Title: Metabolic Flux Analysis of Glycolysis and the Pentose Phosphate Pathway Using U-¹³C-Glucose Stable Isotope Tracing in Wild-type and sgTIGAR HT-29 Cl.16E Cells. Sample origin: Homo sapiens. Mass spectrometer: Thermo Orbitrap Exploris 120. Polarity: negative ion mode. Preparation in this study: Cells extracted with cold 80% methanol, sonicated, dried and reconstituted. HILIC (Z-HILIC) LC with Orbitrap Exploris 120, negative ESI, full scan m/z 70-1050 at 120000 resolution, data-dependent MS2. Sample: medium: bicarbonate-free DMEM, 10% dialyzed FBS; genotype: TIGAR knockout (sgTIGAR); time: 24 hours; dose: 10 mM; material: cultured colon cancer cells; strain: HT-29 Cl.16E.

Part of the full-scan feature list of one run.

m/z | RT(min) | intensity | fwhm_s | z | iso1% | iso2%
144.8664 | 3.67 | 4.4e5 | 4 | - | - | -
259.8162 | 3.67 | 2.6e5 | 2 | - | - | -
190.8593 | 3.67 | 2.5e5 | 3 | - | - | -
255.8221 | 3.67 | 7.4e5 | 2 | - | - | -
219.8454 | 3.67 | 7.4e5 | 2 | - | - | -
257.8191 | 3.67 | 7.1e5 | 2 | - | - | -
221.8425 | 3.67 | 5.1e5 | 2 | - | - | -
261.8924 | 3.67 | 2.1e5 | 2 | - | - | -
311.9382 | 3.68 | 5.7e5 | 2 | - | - | -
118.0412 | 3.68 | 1.6e6 | 2 | - | - | -
119.9470 | 3.68 | 1.6e6 | 2 | - | - | -
146.9660 | 3.68 | 1.2e6 | 2 | - | - | -
105.0378 | 3.68 | 1.1e6 | 4 | - | - | -
309.9412 | 3.68 | 9.5e5 | 2 | - | - | -
89.0429 | 3.68 | 8.4e5 | 2 | - | - | -
121.9441 | 3.68 | 5.4e5 | 4 | - | - | -
123.0484 | 3.69 | 1.5e6 | 1 | - | - | -
280.9786 | 3.69 | 2.3e5 | 2 | - | - | -
114.0561 | 3.70 | 1.3e6 | 4 | - | - | -
118.0510 | 3.70 | 8.0e5 | 2 | - | - | -
136.0518 | 3.70 | 5.3e5 | 2 | - | - | -
436.0717 | 3.70 | 4.2e5 | 2 | - | - | -
305.0231 | 3.70 | 2.8e5 | 2 | - | - | -
116.9725 | 3.70 | 1.0e6 | 2 | - | - | -
118.9696 | 3.70 | 3.2e5 | 3 | - | - | -
130.0420 | 3.70 | 2.6e5 | 2 | - | - | -
565.2291 | 3.71 | 3.2e5 | 3 | - | - | -
108.9020 | 3.71 | 2.5e5 | 2 | - | - | -
143.9915 | 3.71 | 2.0e5 | 3 | - | - | -
372.1290 | 3.71 | 1.9e6 | 2 | - | - | -
377.1458 | 3.71 | 1.5e6 | 2 | - | - | -
222.0466 | 3.71 | 9.0e5 | 3 | - | - | -
248.0719 | 3.71 | 4.3e5 | 2 | - | - | -
372.1220 | 3.71 | 3.2e5 | 2 | - | - | -
253.1446 | 3.71 | 2.6e5 | 2 | - | - | -
225.0542 | 3.71 | 2.5e5 | 3 | - | - | -
179.0561 | 3.72 | 9.1e5 | 4 | 1 | 9 | -
100.0306 | 3.72 | 8.5e5 | 1 | - | - | -
154.0623 | 3.72 | 7.5e5 | 3 | - | - | -
184.0729 | 3.72 | 5.1e5 | 2 | - | - | -
112.0517 | 3.72 | 3.6e5 | 10 | - | - | -
407.0957 | 3.72 | 3.0e5 | 1 | - | - | -
412.1127 | 3.72 | 2.9e5 | 1 | - | - | -
203.0230 | 3.72 | 2.6e5 | 10 | - | - | -
367.1053 | 3.72 | 2.5e5 | 2 | - | - | -
187.0805 | 3.72 | 2.4e5 | 1 | - | - | -
377.1388 | 3.72 | 2.3e5 | 2 | - | - | -
122.0451 | 3.72 | 2.3e5 | 2 | - | - | -
72.9931 | 3.72 | 2.3e5 | 3 | - | - | -
161.0455 | 3.72 | 2.2e5 | 3 | - | - | -
389.0852 | 3.72 | 1.2e6 | 1 | - | - | -
90.0188 | 3.72 | 1.1e6 | 3 | - | - | -
394.1019 | 3.72 | 8.7e5 | 1 | - | - | -
333.0776 | 3.72 | 7.8e5 | 1 | - | - | -
75.0088 | 3.72 | 7.5e5 | 1 | - | - | -
286.1038 | 3.72 | 7.0e5 | 2 | - | - | -
316.1214 | 3.72 | 6.9e5 | 2 | - | - | -
112.9856 | 3.72 | 6.8e5 | 5 | - | - | -
278.1180 | 3.72 | 6.3e5 | 1 | - | - | -
304.1345 | 3.72 | 5.3e5 | 1 | - | - | -
71.0139 | 3.72 | 5.0e5 | 3 | - | - | -
85.0043 | 3.72 | 4.3e5 | 6 | - | - | -
131.0445 | 3.72 | 3.9e5 | 3 | - | - | -
117.0378 | 3.72 | 3.9e5 | 2 | - | - | -
119.0350 | 3.72 | 3.8e5 | 3 | - | - | -
255.0899 | 3.72 | 3.2e5 | 1 | - | - | -
275.1078 | 3.72 | 3.1e5 | 1 | - | - | -
130.0510 | 3.72 | 2.7e5 | 1 | - | - | -
73.0206 | 3.72 | 2.4e5 | 2 | - | - | -
302.0637 | 3.72 | 2.4e5 | 1 | - | - | -
316.1146 | 3.72 | 2.3e5 | 2 | - | - | -
83.0251 | 3.72 | 2.3e5 | 7 | - | - | -
160.0615 | 3.72 | 2.3e5 | 2 | - | - | -
654.8630 | 3.72 | 2.0e5 | 2 | - | - | -
311.0976 | 3.72 | 2.0e5 | 1 | - | - | -
87.0088 | 3.72 | 2.0e5 | 2 | - | - | -
149.0551 | 3.73 | 1.6e6 | 3 | - | - | -
455.1630 | 3.73 | 1.2e6 | 1 | - | - | -
87.0272 | 3.73 | 8.8e5 | 3 | - | - | -
269.0794 | 3.73 | 8.0e5 | 1 | - | - | -
371.1597 | 3.73 | 4.6e5 | 2 | - | - | -
101.0244 | 3.73 | 4.1e5 | 3 | - | - | -
85.0295 | 3.73 | 3.6e5 | 2 | - | - | -
361.1349 | 3.73 | 2.9e5 | 1 | - | - | -
74.9998 | 3.73 | 2.5e5 | 3 | - | - | -
104.0345 | 3.73 | 2.4e5 | 3 | - | - | -
94.0387 | 3.73 | 2.1e5 | 2 | - | - | -
76.0396 | 3.73 | 1.1e6 | 2 | - | - | -
100.0306 | 3.73 | 1.0e6 | 2 | - | - | -
113.0245 | 3.73 | 4.3e5 | 3 | - | - | -
353.1491 | 3.73 | 2.7e5 | 1 | - | - | -
136.0518 | 3.74 | 1.3e6 | 2 | - | - | -
132.9464 | 3.74 | 1.1e6 | 3 | - | - | -
183.0606 | 3.74 | 3.3e5 | 2 | - | - | -
102.0463 | 3.74 | 3.2e5 | 3 | - | - | -
77.0155 | 3.74 | 2.8e5 | 2 | - | - | -
242.0969 | 3.74 | 2.0e5 | 1 | - | - | -
134.0361 | 3.74 | 2.0e5 | 2 | - | - | -
172.0009 | 3.74 | 3.0e5 | 2 | - | - | -
130.0874 | 3.75 | 9.5e5 | 3 | - | - | -
134.0472 | 3.75 | 3.6e5 | 6 | - | - | -
418.9740 | 3.75 | 2.2e5 | 6 | - | - | -
123.0485 | 3.76 | 1.1e6 | 1 | - | - | -
112.9225 | 3.76 | 4.7e5 | 6 | - | - | -
337.9744 | 3.77 | 3.6e5 | 10 | - | - | -
494.9565 | 3.77 | 3.2e5 | 8 | - | - | -
152.9959 | 3.78 | 1.2e6 | 2 | - | - | -
156.0060 | 3.78 | 1.0e6 | 2 | - | - | -
156.9875 | 3.78 | 7.6e5 | 6 | - | - | -
631.9052 | 3.78 | 3.5e5 | 9 | - | - | -
71.8755 | 3.79 | 6.9e5 | 2 | - | - | -
533.9283 | 3.79 | 3.0e5 | 9 | - | - | -
822.7813 | 3.79 | 2.7e5 | 5 | - | - | -
232.9207 | 3.79 | 2.1e5 | 5 | - | - | -
328.9005 | 3.79 | 1.9e6 | 6 | - | - | -
134.9434 | 3.79 | 8.2e5 | 5 | - | - | -
142.9752 | 3.79 | 4.5e5 | 7 | - | - | -
156.9967 | 3.79 | 4.5e5 | 5 | - | - | -
299.0025 | 3.79 | 3.8e5 | 9 | - | - | -
312.9325 | 3.79 | 2.4e5 | 7 | - | - | -
238.9939 | 3.80 | 2.0e6 | 4 | - | - | -
352.9303 | 3.80 | 3.1e5 | 4 | - | - | -
1016.7366 | 3.80 | 2.0e5 | 5 | - | - | -
330.8979 | 3.80 | 9.5e5 | 6 | - | - | -
524.8544 | 3.80 | 8.0e5 | 6 | - | - | -
159.9923 | 3.80 | 3.7e5 | 6 | - | - | -
788.7848 | 3.80 | 2.7e5 | 8 | - | - | -
356.9474 | 3.80 | 2.3e5 | 4 | - | - | -
355.9194 | 3.80 | 2.1e5 | 10 | - | - | -
158.9950 | 3.81 | 9.0e5 | 4 | - | - | -
338.9690 | 3.81 | 7.5e5 | 10 | - | - | -
720.8084 | 3.81 | 7.2e5 | 6 | 1 | 26 | -
590.8319 | 3.81 | 5.3e5 | 8 | - | - | -
828.8541 | 3.81 | 4.6e5 | 8 | 1 | 34 | -
606.8626 | 3.81 | 3.3e5 | 4 | - | - | -
981.7443 | 3.81 | 3.2e5 | 5 | - | - | -
983.7434 | 3.81 | 2.9e5 | 6 | - | - | -
120.0316 | 3.81 | 2.8e5 | 28 | - | - | -
410.9097 | 3.81 | 2.6e5 | 6 | - | - | -
332.8959 | 3.81 | 2.0e5 | 6 | - | - | -
942.8048 | 3.81 | 1.8e6 | 5 | 1 | 29 | 34
650.8716 | 3.81 | 1.6e6 | 5 | - | - | -
649.8772 | 3.81 | 1.3e6 | 5 | - | - | -
426.8774 | 3.81 | 1.3e6 | 6 | - | - | -
688.8089 | 3.81 | 1.1e6 | 7 | - | - | -
356.9411 | 3.81 | 8.8e5 | 6 | - | - | -
436.9457 | 3.81 | 7.7e5 | 9 | - | - | -
624.8289 | 3.81 | 7.1e5 | 6 | 1 | 19 | -
526.8518 | 3.81 | 6.3e5 | 6 | - | - | -
818.7853 | 3.81 | 5.5e5 | 6 | 1 | 21 | 96
883.7683 | 3.81 | 3.4e5 | 6 | - | - | -
787.7899 | 3.81 | 2.4e5 | 5 | - | - | -
728.8790 | 3.82 | 1.3e6 | 8 | 1 | 23 | -
588.8340 | 3.82 | 1.3e6 | 8 | - | - | -
632.8996 | 3.82 | 8.1e5 | 9 | 1 | 18 | 21
1040.7816 | 3.82 | 7.4e5 | 4 | 1 | 29 | 42
1039.7854 | 3.82 | 4.2e5 | 2 | - | - | -
396.9794 | 3.82 | 3.5e5 | 8 | - | - | -
785.7910 | 3.82 | 3.2e5 | 6 | - | - | -
827.8592 | 3.82 | 2.8e5 | 3 | - | - | -
93.6484 | 3.82 | 2.5e5 | 5 | - | - | -
748.8489 | 3.82 | 1.4e6 | 5 | - | - | -
203.0866 | 3.82 | 1.3e6 | 5 | - | - | -
552.8945 | 3.82 | 9.9e5 | 5 | - | - | -
71.8755 | 3.82 | 9.4e5 | 4 | - | - | -
604.8653 | 3.82 | 5.5e5 | 7 | - | - | -
230.9234 | 3.82 | 5.3e5 | 5 | - | - | -
924.8329 | 3.82 | 4.5e5 | 7 | 1 | 33 | -
984.7383 | 3.82 | 3.0e5 | 5 | - | - | -
632.8603 | 3.82 | 1.9e5 | 6 | - | - | -
882.7649 | 3.83 | 1.6e6 | 7 | - | - | -
846.8262 | 3.83 | 1.1e6 | 5 | 1 | 24 | 19
980.7416 | 3.83 | 9.3e5 | 7 | - | - | -
428.8749 | 3.83 | 8.7e5 | 6 | - | - | -
72.0975 | 3.83 | 3.8e5 | 5 | - | - | -
916.7624 | 3.83 | 3.2e5 | 6 | - | - | -
651.8757 | 3.83 | 2.6e5 | 4 | - | - | -
329.9039 | 3.83 | 2.0e5 | 5 | - | - | -
686.8109 | 3.83 | 1.8e6 | 8 | 1 | 19 | -
784.7880 | 3.83 | 1.6e6 | 8 | - | - | -
1038.7832 | 3.83 | 1.0e6 | 5 | - | - | -
786.7861 | 3.83 | 9.5e5 | 8 | - | - | -
826.8561 | 3.83 | 9.4e5 | 7 | - | - | -
622.8313 | 3.83 | 8.1e5 | 6 | 1 | 25 | -
982.7401 | 3.83 | 7.8e5 | 6 | - | - | -
534.9226 | 3.83 | 6.7e5 | 9 | - | - | -
730.8770 | 3.83 | 6.5e5 | 8 | 1 | 24 | -
722.8058 | 3.83 | 5.9e5 | 6 | - | - | -
201.0710 | 3.83 | 5.5e5 | 5 | 1 | 24 | 28
82.7619 | 3.83 | 5.0e5 | 5 | - | - | -
338.9291 | 3.83 | 3.5e5 | 5 | - | - | -
139.9756 | 3.83 | 2.9e5 | 3 | - | - | -
589.8374 | 3.83 | 2.1e5 | 4 | - | - | -
152.9959 | 3.83 | 1.7e6 | 2 | - | - | -
884.7632 | 3.83 | 1.0e6 | 7 | 1 | 19 | 29
310.9344 | 3.83 | 8.8e5 | 8 | - | - | -
408.9113 | 3.83 | 7.9e5 | 8 | - | - | -
490.8570 | 3.83 | 3.8e5 | 8 | - | - | -
918.7603 | 3.83 | 3.5e5 | 6 | - | - | -
690.8074 | 3.83 | 3.0e5 | 5 | - | - | -
436.9062 | 3.83 | 2.8e5 | 5 | - | - | -
82.9839 | 3.83 | 2.6e5 | 5 | - | - | -
926.8307 | 3.83 | 2.5e5 | 8 | - | - | -
749.8530 | 3.83 | 2.4e5 | 5 | - | - | -
750.8478 | 3.83 | 2.4e5 | 2 | - | - | -
430.8729 | 3.83 | 2.0e5 | 3 | - | - | -
532.9250 | 3.84 | 1.7e6 | 9 | - | - | -
156.0060 | 3.84 | 1.4e6 | 2 | - | - | -
449.9369 | 3.84 | 3.2e5 | 2 | - | - | -
544.9039 | 3.84 | 2.8e5 | 2 | - | - | -
528.8499 | 3.84 | 2.6e5 | 1 | - | - | -
446.9268 | 3.84 | 2.6e5 | 3 | - | - | -
547.9138 | 3.84 | 2.0e5 | 2 | - | - | -
250.9729 | 3.84 | 3.5e5 | 2 | - | - | -
508.8864 | 3.84 | 2.5e5 | 5 | - | - | -
253.9829 | 3.84 | 2.4e5 | 2 | - | - | -
257.9694 | 3.84 | 2.4e5 | 4 | - | - | -
506.8883 | 3.85 | 8.0e5 | 5 | - | - | -
238.9939 | 3.85 | 2.0e6 | 3 | - | - | -
158.9951 | 3.86 | 6.2e5 | 2 | - | - | -
179.0561 | 3.86 | 2.8e5 | 10 | - | - | -
964.7678 | 3.87 | 2.4e5 | 6 | 1 | 28 | 66
770.8121 | 3.87 | 2.4e5 | 7 | - | - | -
670.8372 | 3.88 | 4.4e5 | 9 | - | - | -
112.0517 | 3.88 | 3.7e5 | 8 | - | - | -
614.9280 | 3.88 | 3.4e5 | 4 | 1 | 18 | -
202.0263 | 3.88 | 2.0e5 | 17 | - | - | -
866.7910 | 3.89 | 3.1e5 | 5 | - | - | -
868.7894 | 3.89 | 2.2e5 | 5 | 1 | 28 | -
516.9510 | 3.89 | 3.7e5 | 5 | 1 | 13 | 23
712.9051 | 3.89 | 2.7e5 | 4 | - | - | -
418.9740 | 3.90 | 6.1e5 | 5 | 1 | 12 | 18
768.8141 | 3.90 | 4.1e5 | 9 | - | - | -
320.9971 | 3.90 | 7.8e5 | 5 | 1 | 11 | 9
322.1353 | 3.90 | 4.2e5 | 3 | - | - | -
420.1123 | 3.90 | 2.9e5 | 3 | - | - | -
161.0455 | 3.90 | 2.7e5 | 4 | - | - | -
167.0657 | 3.91 | 1.1e6 | 4 | - | - | -
89.0429 | 3.91 | 4.7e5 | 4 | - | - | -
74.0240 | 3.91 | 4.0e5 | 5 | - | - | -
265.0427 | 3.91 | 4.0e5 | 3 | - | - | -
201.0255 | 3.91 | 1.4e6 | 27 | - | - | -
118.0412 | 3.91 | 1.0e6 | 4 | - | - | -
116.0717 | 3.91 | 5.2e5 | 18 | 1 | 8 | -
132.9464 | 3.91 | 4.9e5 | 4 | - | - | -
223.0200 | 3.91 | 4.2e5 | 7 | - | - | -
164.0717 | 3.91 | 3.2e5 | 11 | - | - | -
405.1709 | 3.91 | 2.3e5 | 3 | - | - | -
113.0244 | 3.91 | 2.3e5 | 3 | - | - | -
128.0354 | 3.92 | 1.2e6 | 3 | - | - | -
216.0280 | 3.92 | 3.4e5 | 4 | - | - | -
112.9856 | 3.92 | 2.5e5 | 6 | - | - | -
85.0295 | 3.92 | 2.1e5 | 4 | - | - | -
159.9654 | 3.93 | 5.9e5 | 11 | - | - | -
200.0540 | 3.93 | 3.7e5 | 3 | - | - | -
672.8352 | 3.93 | 2.0e5 | 8 | 1 | 18 | -
89.0244 | 3.93 | 8.5e5 | 9 | - | - | -
572.8601 | 3.93 | 2.6e5 | 11 | - | - | -
119.0170 | 3.93 | 5.0e5 | 4 | - | - | -
235.9737 | 3.93 | 2.5e5 | 7 | - | - | -
221.0307 | 3.94 | 1.1e6 | 3 | 1 | 7 | 50
752.8401 | 3.94 | 2.0e5 | 8 | 1 | 19 | -
242.0435 | 3.94 | 6.9e5 | 2 | 1 | 10 | -
83.0251 | 3.95 | 2.3e5 | 10 | - | - | -
85.0043 | 3.95 | 4.4e5 | 7 | - | - | -
134.0472 | 3.95 | 3.5e5 | 2 | - | - | -
134.0473 | 3.97 | 3.1e5 | 5 | - | - | -
209.0771 | 3.97 | 2.0e5 | 2 | - | - | -
132.9464 | 3.99 | 3.1e5 | 4 | - | - | -
654.8632 | 3.99 | 2.3e5 | 8 | - | - | -
237.0915 | 4.00 | 3.3e5 | 3 | 1 | 11 | -
219.0025 | 4.00 | 2.0e5 | 10 | - | - | -
116.9725 | 4.01 | 3.4e5 | 5 | - | - | -
162.9399 | 4.02 | 2.4e5 | 9 | - | - | -
172.9579 | 4.03 | 2.0e5 | 5 | - | - | -
154.0623 | 4.04 | 8.4e5 | 3 | - | - | -
231.0025 | 4.04 | 5.7e5 | 3 | 1 | 7 | 9
128.0354 | 4.04 | 1.4e6 | 10 | - | - | -
121.0328 | 4.04 | 2.4e5 | 1 | - | - | -
215.0286 | 4.05 | 1.3e6 | 2 | 1 | 6 | -
212.0540 | 4.05 | 9.2e5 | 3 | 1 | 9 | -
283.0912 | 4.05 | 4.8e5 | 2 | 1 | 8 | -
228.0280 | 4.05 | 4.2e5 | 3 | 1 | 9 | 8
299.0651 | 4.05 | 2.9e5 | 2 | 1 | 12 | -
271.0912 | 4.05 | 2.7e5 | 3 | 1 | 14 | -
179.0561 | 4.05 | 2.6e5 | 2 | - | - | -
188.0096 | 4.05 | 2.6e5 | 3 | - | - | -
158.9391 | 4.05 | 2.1e5 | 5 | - | - | -
116.9286 | 4.05 | 3.8e5 | 5 | - | - | -
154.9474 | 4.06 | 2.9e5 | 9 | - | - | -
156.9909 | 4.06 | 1.2e6 | 3 | - | - | -
203.0285 | 4.07 | 4.0e5 | 7 | - | - | -
172.9579 | 4.07 | 2.1e5 | 4 | - | - | -
167.0210 | 4.07 | 2.6e5 | 1 | - | - | -
143.9915 | 4.07 | 3.4e5 | 10 | - | - | -
146.9660 | 4.08 | 5.6e5 | 6 | - | - | -
206.0103 | 4.08 | 2.1e5 | 1 | - | - | -
75.0088 | 4.09 | 2.1e5 | 7 | - | - | -
224.0209 | 4.09 | 1.1e6 | 3 | - | - | -
167.0211 | 4.09 | 5.7e5 | 2 | 1 | 8 | -
135.0299 | 4.10 | 1.8e6 | 2 | - | - | -
88.0404 | 4.10 | 1.1e6 | 2 | - | - | -
126.0032 | 4.10 | 8.3e5 | 1 | - | - | -
79.9573 | 4.10 | 5.2e5 | 1 | - | - | -
224.9589 | 4.10 | 5.0e5 | 2 | - | - | -
265.0476 | 4.10 | 2.5e5 | 2 | - | - | -
221.9844 | 4.10 | 2.4e5 | 2 | - | - | -
301.0758 | 4.10 | 2.1e5 | 2 | - | - | -
308.0663 | 4.10 | 2.1e5 | 2 | - | - | -
206.0104 | 4.10 | 4.4e5 | 2 | - | - | -
302.0139 | 4.10 | 2.8e5 | 1 | - | - | -
181.9660 | 4.10 | 2.5e5 | 2 | - | - | -
92.0345 | 4.11 | 2.0e6 | 2 | - | - | -
286.0400 | 4.11 | 1.2e6 | 2 | - | - | -
90.0470 | 4.11 | 3.0e5 | 1 | - | - | -
596.9451 | 4.11 | 6.7e5 | 3 | 1 | 12 | 33
126.0116 | 4.11 | 4.3e5 | 1 | - | - | -
743.9418 | 4.11 | 2.2e5 | 3 | - | - | -
759.9153 | 4.11 | 2.1e5 | 3 | - | - | -
135.0299 | 4.12 | 1.9e6 | 4 | 1 | 13 | -
138.0400 | 4.12 | 1.1e6 | 4 | - | - | -
121.0328 | 4.12 | 9.3e5 | 4 | - | - | -
154.0623 | 4.12 | 8.0e5 | 6 | - | - | -
558.9892 | 4.12 | 6.9e5 | 3 | 1 | 13 | -
221.9658 | 4.12 | 4.3e5 | 3 | - | - | -
194.9059 | 4.12 | 2.2e5 | 4 | - | - | -
135.8948 | 4.12 | 2.2e5 | 2 | - | - | -
433.9745 | 4.12 | 5.5e5 | 3 | - | - | -
75.0088 | 4.12 | 4.6e5 | 4 | - | - | -
574.9634 | 4.12 | 3.8e5 | 3 | - | - | -
846.9741 | 4.12 | 2.3e5 | 2 | - | - | -
249.0221 | 4.13 | 1.7e6 | 2 | 1 | 5 | 14
499.0513 | 4.13 | 7.0e5 | 2 | - | - | -
209.1547 | 4.13 | 6.2e5 | 4 | 1 | 16 | -
136.8917 | 4.13 | 4.4e5 | 2 | - | - | -
374.0367 | 4.13 | 4.3e5 | 2 | - | - | -
179.0561 | 4.13 | 4.2e5 | 5 | - | - | -
238.0471 | 4.13 | 3.2e5 | 4 | - | - | -
630.1208 | 4.13 | 3.2e5 | 1 | - | - | -
787.0366 | 4.13 | 3.0e5 | 2 | - | - | -
749.0806 | 4.13 | 2.8e5 | 1 | - | - | -
771.0627 | 4.13 | 2.7e5 | 2 | - | - | -
81.9532 | 4.13 | 2.5e5 | 2 | - | - | -
449.9484 | 4.13 | 2.4e5 | 3 | - | - | -
298.1296 | 4.13 | 2.4e5 | 5 | - | - | -
809.0187 | 4.13 | 2.3e5 | 2 | - | - | -
197.1547 | 4.13 | 2.2e5 | 3 | - | - | -
624.0659 | 4.13 | 2.1e5 | 1 | - | - | -
603.0000 | 4.13 | 2.0e5 | 3 | - | - | -
134.8947 | 4.13 | 1.5e6 | 2 | - | - | -
125.0068 | 4.13 | 1.1e6 | 3 | - | - | -
521.0332 | 4.13 | 6.3e5 | 2 | - | - | -
293.0328 | 4.13 | 6.1e5 | 4 | - | - | -
537.0073 | 4.13 | 5.9e5 | 2 | - | - | -
114.0561 | 4.13 | 5.8e5 | 4 | - | - | -
396.0185 | 4.13 | 4.7e5 | 2 | - | - | -
164.0717 | 4.13 | 3.5e5 | 5 | - | - | -
136.0243 | 4.13 | 3.0e5 | 2 | - | - | -
106.9809 | 4.13 | 2.7e5 | 2 | - | - | -
543.0151 | 4.13 | 2.4e5 | 3 | - | - | -
133.0143 | 4.13 | 2.3e5 | 3 | - | - | -
205.9221 | 4.13 | 2.2e5 | 2 | - | - | -
128.0354 | 4.14 | 1.5e6 | 4 | - | - | -
125.0045 | 4.14 | 4.9e5 | 3 | - | - | -
411.9925 | 4.14 | 4.7e5 | 2 | - | - | -
244.1019 | 4.14 | 3.2e5 | 3 | - | - | -
92.0475 | 4.14 | 2.8e5 | 2 | - | - | -
505.1062 | 4.14 | 2.6e5 | 2 | - | - | -
155.0463 | 4.14 | 2.5e5 | 4 | - | - | -
137.0277 | 4.14 | 2.2e5 | 2 | - | - | -
755.1354 | 4.14 | 2.0e5 | 2 | - | - | -
387.1137 | 4.14 | 2.6e5 | 2 | - | - | -
777.1171 | 4.14 | 1.9e5 | 2 | - | - | -
112.0517 | 4.15 | 7.2e5 | 7 | - | - | -
580.9712 | 4.15 | 5.6e5 | 3 | - | - | -
418.0006 | 4.15 | 5.3e5 | 3 | - | - | -
253.1445 | 4.15 | 3.8e5 | 4 | - | - | -
121.0296 | 4.15 | 2.7e5 | 3 | - | - | -
299.0876 | 4.15 | 2.1e5 | 2 | - | - | -
436.1130 | 4.15 | 1.6e6 | 2 | 1 | 16 | -
130.0622 | 4.15 | 1.2e6 | 4 | - | - | -
442.1332 | 4.15 | 7.8e5 | 2 | - | - | -
446.1466 | 4.15 | 7.5e5 | 2 | - | - | -
116.9286 | 4.15 | 6.7e5 | 5 | - | - | -
364.0919 | 4.15 | 5.9e5 | 2 | - | - | -
283.1136 | 4.15 | 5.2e5 | 2 | - | - | -
372.1187 | 4.15 | 3.4e5 | 2 | - | - | -
564.9973 | 4.15 | 3.2e5 | 2 | - | - | -
587.0260 | 4.15 | 2.4e5 | 3 | - | - | -
120.0316 | 4.15 | 2.4e5 | 6 | - | - | -
462.1859 | 4.15 | 1.9e5 | 2 | - | - | -
385.1309 | 4.16 | 1.8e6 | 2 | - | - | -
358.1119 | 4.16 | 1.8e6 | 2 | - | - | -
286.0399 | 4.16 | 8.3e5 | 1 | - | - | -
360.1090 | 4.16 | 4.6e5 | 1 | - | - | -
347.0750 | 4.16 | 3.9e5 | 1 | - | - | -
374.0941 | 4.16 | 3.5e5 | 2 | - | - | -
245.0950 | 4.16 | 3.2e5 | 1 | - | - | -
424.0553 | 4.16 | 2.9e5 | 3 | - | - | -
181.9660 | 4.16 | 2.0e5 | 1 | - | - | -
